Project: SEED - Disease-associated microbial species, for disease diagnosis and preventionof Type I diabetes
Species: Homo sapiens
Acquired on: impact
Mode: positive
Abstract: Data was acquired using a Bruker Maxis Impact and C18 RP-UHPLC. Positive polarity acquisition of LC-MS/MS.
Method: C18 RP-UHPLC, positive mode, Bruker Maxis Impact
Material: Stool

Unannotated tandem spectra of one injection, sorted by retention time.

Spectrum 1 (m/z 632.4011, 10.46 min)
90.9745 48
158.9617 88
226.9469 267
362.9204 13
608.7278 29
609.0661 30
609.2977 13
609.4046 928
609.5391 11
609.6064 14
609.6527 29
609.7388 999
610.0732 547
610.4080 268
610.7407 86
611.0759 19
629.0908 11
629.4268 13
629.5374 10

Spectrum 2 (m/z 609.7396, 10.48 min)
447.2855 5
609.7387 999

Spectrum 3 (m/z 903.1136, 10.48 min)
563.3701 6
679.4484 7
901.6069 18
903.1146 999

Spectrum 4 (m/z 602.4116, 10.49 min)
117.0881 588
175.1296 361
186.1212 311
313.1922 363
331.2039 391
342.2176 284
351.2207 383
371.2352 327
380.2417 734
389.2447 988
409.2613 775
438.2827 934
438.7843 410
447.2850 999
467.3021 735
467.8029 470
496.3229 408
505.3250 376
525.3404 360
599.3873 767
599.7253 634
600.0585 485

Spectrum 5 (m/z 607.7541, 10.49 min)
226.9447 351
313.1960 316
331.2029 275
380.2413 410
389.2445 919
390.2494 284
409.2597 316
409.7625 328
438.2854 407
438.7860 300
447.2877 999
467.3006 373
496.3219 278
496.8211 273
505.3282 648
525.3466 305
563.3679 716
564.3716 292

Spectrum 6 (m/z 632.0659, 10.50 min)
90.9739 30
158.9622 108
226.9473 227
294.9345 15
362.9189 14
608.7328 20
609.0685 23
609.4057 935
609.7397 999
609.9670 10
610.0723 557
610.4071 247
610.7437 71
611.0748 18
628.7587 33
629.0901 59
629.4210 36
629.7509 20
630.5237 13

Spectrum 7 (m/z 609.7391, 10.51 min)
608.7324 14
609.0681 15
609.4046 943
609.5941 5
609.7389 999
610.0732 607

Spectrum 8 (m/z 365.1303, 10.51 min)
90.9753 305
158.9613 236
163.0752 17
226.9481 84
243.0970 57
363.2209 20
365.1308 999

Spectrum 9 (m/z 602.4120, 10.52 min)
117.0885 515
175.1298 318
313.1935 441
331.2039 283
351.2195 340
371.2351 312
380.2406 699
380.7391 368
389.2447 999
409.2619 816
409.7610 370
438.2813 725
438.7862 405
447.2864 773
467.3015 612
467.8064 332
496.3228 383
505.3278 472
563.3673 307
599.3886 543
599.7245 484
600.0555 388

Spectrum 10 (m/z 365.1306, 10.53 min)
90.9747 395
105.0325 31
158.9609 264
163.0707 23
226.9476 76
243.0949 65
363.2141 20
365.1299 999

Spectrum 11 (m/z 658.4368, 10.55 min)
158.9617 26
216.9176 18
226.9473 44
447.2858 16
609.4039 97
609.7369 145
610.0743 140
610.4065 74
638.4290 18
639.1717 19
639.6624 15
654.9498 65
655.4605 21
656.5443 17
658.4379 999

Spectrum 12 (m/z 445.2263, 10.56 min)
90.9763 23
107.9646 39
158.9612 30
179.0645 57
226.9456 18
233.0851 19
259.0262 38
287.0981 15
289.1177 16
315.0948 56
333.1014 23
389.1653 60
443.2159 16
443.3276 999
445.2263 176

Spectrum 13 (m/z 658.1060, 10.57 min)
158.9603 28
216.9187 40
218.9169 23
226.9499 42
453.2971 19
592.5208 23
609.4073 119
609.7436 177
610.0646 78
610.4078 59
610.7507 21
638.4106 21
638.6590 18
654.9521 27
655.3831 19
655.4708 20
656.4952 23
658.1031 999

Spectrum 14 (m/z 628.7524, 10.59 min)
158.9618 11
216.9159 7
218.9158 14
226.9487 20
317.1686 28
389.2480 6
438.2795 6
447.2874 10
609.4059 267
609.7420 260
609.9976 11
610.0759 141
610.4080 59
610.7422 22
628.7529 999

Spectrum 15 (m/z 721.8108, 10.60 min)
158.9606 66
226.9466 251
243.9368 73
362.9265 22
697.7832 27
698.4574 27
708.1879 22
717.9664 20
718.5240 19
718.9608 21
719.2187 28
719.4660 58
719.5706 20
719.7142 25
719.9555 21
721.8120 999

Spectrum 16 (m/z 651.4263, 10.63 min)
158.9601 37
226.9492 95
242.9244 19
243.9355 31
337.0998 999
338.1034 219
609.4102 32
609.7459 52
610.0709 34
628.0876 42
628.4152 22
628.6702 31
628.7538 660
629.0877 681
629.4227 407
629.7592 178
630.0911 94
649.0852 22
649.4229 51
649.6657 74
649.9146 56
651.4338 89

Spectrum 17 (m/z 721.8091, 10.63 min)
158.9618 43
216.9180 16
226.9483 155
243.9367 37
265.9556 14
379.9166 15
497.3066 15
609.7527 14
629.0853 23
686.1847 17
686.4456 14
698.1306 16
718.2332 16
718.4865 15
719.4703 21
719.5321 14
721.8105 999

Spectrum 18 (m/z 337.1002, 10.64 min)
335.1762 100
335.2117 40
337.1001 999

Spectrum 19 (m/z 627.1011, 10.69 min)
117.0883 435
216.9188 385
226.9477 753
313.1919 315
380.2384 377
389.2442 855
409.2628 513
409.7662 355
438.2823 610
438.7852 420
447.2857 999
467.3035 575
467.8006 330
496.3234 316
496.8262 347
505.3281 876
525.3473 390
563.3691 652
621.4087 857
622.4130 340
624.0372 505

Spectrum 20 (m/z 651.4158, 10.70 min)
158.9623 17
226.9484 17
337.1002 219
338.1021 57
628.0818 22
628.4186 19
628.7532 843
629.0875 999
629.4225 619
629.7547 249
630.0916 94
630.4225 20
648.4346 11

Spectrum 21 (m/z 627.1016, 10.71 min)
117.0895 438
216.9181 305
226.9485 772
331.2026 415
380.2437 547
389.2438 753
409.2623 468
409.7632 362
438.2809 508
438.7864 377
447.2874 962
467.3023 592
496.3237 554
496.8271 309
505.3275 727
554.3640 307
563.3715 850
621.4107 999
622.4114 383

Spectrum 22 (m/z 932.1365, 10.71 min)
117.0901 7
226.9488 7
505.3286 9
563.3712 5
679.4554 7
930.6264 18
932.1367 999

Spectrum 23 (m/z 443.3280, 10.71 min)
129.9850 36
179.0646 26
259.0325 24
315.0934 42
389.1660 56
440.5082 106
441.3218 19
443.3283 999

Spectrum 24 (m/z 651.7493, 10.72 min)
226.9479 20
337.0998 225
338.1035 39
628.0818 18
628.4184 17
628.7537 918
629.0886 999
629.2972 13
629.4219 628
629.7576 308
630.0922 76
630.4232 29
648.4317 10
649.4332 10

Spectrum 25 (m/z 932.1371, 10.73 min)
117.0880 6
186.1226 9
226.9495 8
447.2865 6
505.3288 6
621.4099 7
679.4564 8
737.4879 6
930.6314 16
932.1376 999

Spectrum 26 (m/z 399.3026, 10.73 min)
129.9849 79
379.3112 20
396.4534 113
397.2879 29
397.4575 75
399.3032 999

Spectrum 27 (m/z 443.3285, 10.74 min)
179.0640 27
259.0289 16
315.0960 46
333.0996 25
389.1644 53
440.5023 61
441.3134 19
441.4246 21
443.3285 999

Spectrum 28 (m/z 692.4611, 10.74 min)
90.9753 20
129.9852 17
158.9617 37
216.9218 75
218.9138 23
226.9488 161
265.9577 19
294.9330 13
352.8901 23
409.2661 15
420.8791 13
628.7560 50
629.0923 75
629.4261 29
672.1196 22
672.7660 13
674.9355 17
675.1618 12
675.4413 25
689.5040 13
690.4706 18
692.4604 999

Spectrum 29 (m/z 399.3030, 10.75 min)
129.9853 69
261.1102 21
396.4489 140
397.4574 56
399.3033 999

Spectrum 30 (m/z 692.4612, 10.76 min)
158.9622 89
216.9192 88
218.9168 21
226.9474 189
227.9457 16
243.9421 17
265.9539 30
331.1984 22
352.8941 21
420.8774 25
465.3656 17
504.3232 17
628.7513 55
629.0857 40
629.4263 33
672.4407 41
672.7792 21
689.4723 20
689.5331 31
690.4423 21
690.5197 26
692.4608 999

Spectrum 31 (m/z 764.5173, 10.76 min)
90.9757 9
157.1047 10
158.9620 21
216.9200 19
218.9212 11
226.9479 56
389.2448 11
409.2635 13
467.3033 16
496.3289 10
496.8247 10
525.8535 10
628.7523 16
629.0903 18
740.8393 11
741.1588 15
744.8337 22
745.1680 23
745.5044 21
761.7446 11
762.0123 9
764.5188 999

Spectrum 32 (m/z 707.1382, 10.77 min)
158.9612 79
226.9201 26
226.9478 260
227.9507 28
345.2299 24
365.0754 34
365.1318 811
366.1322 144
367.1367 40
410.2569 24
628.7542 56
629.0881 57
629.4160 41
703.5071 29
704.4473 39
704.5252 30
705.4279 84
707.1346 999

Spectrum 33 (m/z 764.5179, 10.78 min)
216.9199 29
218.9150 9
226.9498 64
380.2429 12
409.2652 9
447.2878 12
467.2994 16
525.3470 18
554.3665 12
629.0894 19
679.4532 9
740.8287 11
741.1607 22
741.4926 12
744.8294 23
745.1782 23
745.5022 14
761.4948 9
761.7625 10
762.0045 12
762.4901 8
764.5187 999

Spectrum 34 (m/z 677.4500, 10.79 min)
158.9598 36
226.9500 103
265.9577 62
337.1002 512
338.1042 92
365.1314 999
366.1336 223
606.4992 29
628.7534 476
629.0890 574
629.4223 421
629.7545 162
630.0878 73
674.4883 32
674.5409 54
674.9400 42
675.1824 65
675.4404 80
675.5408 26
675.6856 26
675.9319 26
677.4514 942

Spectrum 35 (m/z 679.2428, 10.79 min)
158.9615 35
226.9496 42
337.1003 441
338.0638 13
338.1021 124
339.1118 17
365.1310 839
366.1349 191
367.1385 41
628.7538 40
629.0864 18
629.4151 26
629.7589 14
664.4332 13
675.4790 12
675.6945 23
676.1855 17
676.4225 26
677.1526 12
677.4510 999
677.5485 31
677.6194 18

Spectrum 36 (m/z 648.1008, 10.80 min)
158.9613 13
226.9480 22
337.1005 384
338.1033 55
628.7550 999
629.0876 917
629.4218 493
629.7573 187
630.0970 47
630.4315 14
646.5167 12
648.1019 289

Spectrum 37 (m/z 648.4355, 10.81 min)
158.9622 19
226.9483 39
337.1001 431
338.1029 59
628.6358 17
628.7543 999
628.9592 14
629.0887 901
629.2739 11
629.4243 456
629.7581 219
630.0901 60
630.4260 13
648.4357 519

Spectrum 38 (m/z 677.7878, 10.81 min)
129.9856 20
158.9603 27
226.9467 74
337.1002 626
338.1010 79
365.1314 999
366.1355 198
606.4888 25
628.7528 158
629.0858 287
629.3647 32
629.4230 234
629.7604 130
630.0930 32
630.7592 22
663.9383 19
674.5363 40
674.9393 49
675.1876 51
675.4359 62
675.5520 28
677.7869 914

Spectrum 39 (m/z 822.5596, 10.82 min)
226.9478 31
409.2618 17
420.8859 9
438.2796 13
467.3052 12
554.3696 10
583.3929 11
764.1882 19
764.5148 27
764.8627 13
765.1882 11
799.8517 14
800.1867 12
803.5283 8
818.8776 46
819.2071 87
819.5429 60
819.8749 27
820.0745 9
820.2084 13
820.5546 17
822.5602 999

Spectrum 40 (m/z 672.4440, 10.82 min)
90.9755 41
129.9862 91
158.9646 102
226.9494 220
265.9573 256
606.4980 61
628.7570 702
629.0871 594
629.4241 513
629.7557 243
630.1025 65
647.4281 53
647.7660 114
648.0986 532
648.4345 585
648.7711 280
649.1103 72
652.9421 55
653.4180 48
670.1964 78
670.4447 105
672.4431 999

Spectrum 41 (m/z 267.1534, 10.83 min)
85.9952 58
129.9844 96
249.1401 152
265.1370 206
267.1528 999

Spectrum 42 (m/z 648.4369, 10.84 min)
226.9476 10
243.9395 9
337.0999 374
338.1030 48
467.3160 8
505.3238 8
628.6252 10
628.7538 539
629.0889 508
629.3146 8
629.4241 292
629.6771 8
629.7574 110
630.0919 26
630.4221 11
646.4711 8
646.5502 8
648.4356 999

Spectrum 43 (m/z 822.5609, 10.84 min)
99.0760 9
226.9480 28
389.2468 9
438.2774 12
496.3233 10
496.8333 13
525.3448 10
554.3620 9
764.1849 27
764.5173 27
764.8571 20
799.5278 12
800.1938 10
804.8658 9
818.8778 50
819.2090 103
819.5416 75
819.8829 39
820.2102 11
820.7311 12
821.0518 10
822.5608 999

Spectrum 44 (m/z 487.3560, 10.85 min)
80.9452 31
90.9756 139
100.1096 29
129.9874 53
158.9617 127
216.9214 52
217.0783 82
226.9470 38
485.3345 57
487.3544 999

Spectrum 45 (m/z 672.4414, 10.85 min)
129.9839 40
158.9624 71
197.9722 33
226.9490 138
265.9602 147
606.5026 56
607.4984 44
628.7544 451
629.0880 354
629.4171 229
629.7534 78
630.0820 37
647.4217 49
647.7632 104
648.1027 885
648.4349 999
648.4990 44
648.7673 484
649.1030 173
649.4399 65
670.4544 74
672.4456 821

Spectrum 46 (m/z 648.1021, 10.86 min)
158.9607 6
226.9464 11
337.1002 153
338.1035 20
380.2409 7
467.3036 9
563.3694 6
628.7540 209
629.0894 188
629.4230 118
629.7570 45
630.0909 10
648.1010 999

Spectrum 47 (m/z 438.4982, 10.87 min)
435.3779 26
436.3897 438
438.4974 999

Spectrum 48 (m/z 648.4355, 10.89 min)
337.1010 58
338.1025 8
389.2456 5
438.2824 5
447.2861 7
505.3267 6
628.7554 72
629.0902 58
629.4243 31
629.7590 15
630.0896 6
648.4360 999

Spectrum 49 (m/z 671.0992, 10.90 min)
129.9850 25
158.9629 28
226.9475 60
265.9594 52
606.5185 15
628.7510 43
629.0886 33
629.4316 17
647.4321 75
647.7606 53
647.9765 15
648.1025 952
648.4355 999
648.7700 688
649.1049 319
649.3801 14
649.4387 123
649.7728 35
651.6807 15
667.6907 22
667.9304 15
668.4570 12

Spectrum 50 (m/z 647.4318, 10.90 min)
226.9493 60
337.1002 478
338.1015 53
380.2424 41
389.2449 58
409.2634 55
438.2808 72
438.7817 44
447.2870 109
467.3016 43
496.3221 60
505.3318 65
525.3453 42
563.3723 74
621.4083 74
628.7537 480
629.0876 457
629.4232 143
629.7582 71
647.4297 999

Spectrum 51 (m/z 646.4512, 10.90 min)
117.0892 216
175.1300 156
226.9488 181
337.1006 999
380.2410 252
389.2460 234
409.2630 328
409.7636 242
438.2857 261
447.2878 369
467.3033 304
496.3260 228
505.3257 242
563.3737 222
621.4128 238
628.7536 833
629.0888 632
629.4251 181

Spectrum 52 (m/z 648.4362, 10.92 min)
337.1010 25
447.2870 5
628.7532 19
629.0905 16
629.4256 8
648.4357 999

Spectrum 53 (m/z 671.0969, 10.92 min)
158.9628 12
226.9464 35
265.9568 24
628.7507 21
629.0867 22
647.4303 34
647.7655 39
648.1023 916
648.4368 999
648.6209 14
648.7708 687
649.1060 300
649.4418 115
649.7709 29
651.4426 12
651.9409 15
667.4446 17
667.6914 11
667.9341 24
668.1904 12
668.4672 14

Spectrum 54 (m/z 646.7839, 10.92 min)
313.1943 134
337.1010 999
380.2411 187
389.2474 264
409.2621 212
438.2826 439
447.2856 296
467.3028 164
496.3259 156
505.3263 175
525.3467 217
563.3698 239
621.4173 269
628.7544 487
629.0896 353
629.4249 127

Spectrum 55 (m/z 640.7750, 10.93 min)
117.0894 129
157.1025 80
313.1957 107
351.2198 83
380.2433 130
389.2476 206
409.2632 277
409.7646 120
438.2835 250
438.7864 91
447.2863 174
448.2914 87
467.3024 216
467.8069 85
496.3235 145
496.8276 95
505.3284 92
525.3447 89
638.0837 861
638.4207 999
638.7549 653
639.0910 286

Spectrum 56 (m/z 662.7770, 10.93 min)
129.9851 30
158.9609 66
197.9771 32
226.9469 136
265.9626 47
325.1991 20
431.2808 23
638.0901 35
638.4182 53
648.1038 72
648.4336 22
660.4343 37
660.4674 45
660.5137 27
660.9607 37
662.7780 999

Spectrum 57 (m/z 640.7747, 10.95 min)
117.0890 177
175.1304 96
342.2165 110
351.2190 131
371.2366 156
380.2423 254
389.2446 221
409.2618 335
409.7654 160
438.2846 361
438.7881 141
447.2876 305
467.3049 327
467.8036 130
496.3241 214
496.8279 129
505.3289 128
525.3436 117
638.0858 841
638.4217 999
638.7581 537
639.0903 329

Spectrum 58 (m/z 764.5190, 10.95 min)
158.9620 12
216.9197 11
218.9174 9
226.9489 28
389.2450 7
438.2852 12
438.7850 6
447.2920 7
467.8040 5
496.3270 11
496.8193 6
525.8418 6
563.3712 7
648.1049 13
648.4406 9
740.8265 33
741.1642 33
741.4940 17
760.8553 7
761.5091 6
762.5432 6
764.5200 999

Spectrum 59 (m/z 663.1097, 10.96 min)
158.9610 69
216.9190 38
226.9513 98
252.8728 29
255.9332 23
265.9631 54
320.8578 22
467.3020 19
621.4111 32
638.0885 68
638.4207 92
638.7626 35
648.0968 92
648.4355 76
648.7725 42
649.1165 22
660.4441 48
660.5227 31
661.3957 88
661.4597 30
663.1104 999

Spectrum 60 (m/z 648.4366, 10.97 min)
337.1010 8
648.4366 999

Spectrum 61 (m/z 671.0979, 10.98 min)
226.9495 19
265.9584 15
647.7646 14
648.1025 881
648.4366 999
648.7711 676
649.1055 311
649.4388 111
649.7739 31
667.6859 11
667.9379 13
668.1243 10

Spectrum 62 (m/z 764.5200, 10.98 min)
216.9210 9
218.9189 5
226.9482 27
380.2386 6
409.2643 5
438.2835 7
467.3093 8
496.3270 9
525.3456 8
648.1042 11
648.4365 16
648.7706 8
737.4916 7
740.8232 19
741.1604 20
741.5021 8
741.8388 9
760.8321 9
761.5232 5
761.7526 6
764.5207 999

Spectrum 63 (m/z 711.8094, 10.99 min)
158.9647 25
216.9230 44
226.9502 64
243.9419 18
365.1305 40
366.1338 49
367.1368 23
389.2610 22
648.1038 129
648.4316 130
648.7675 76
649.1041 30
678.9392 18
691.4540 44
691.7949 67
692.1326 48
692.4465 19
708.4876 65
709.4744 47
709.6691 29
710.2203 22
711.8105 999
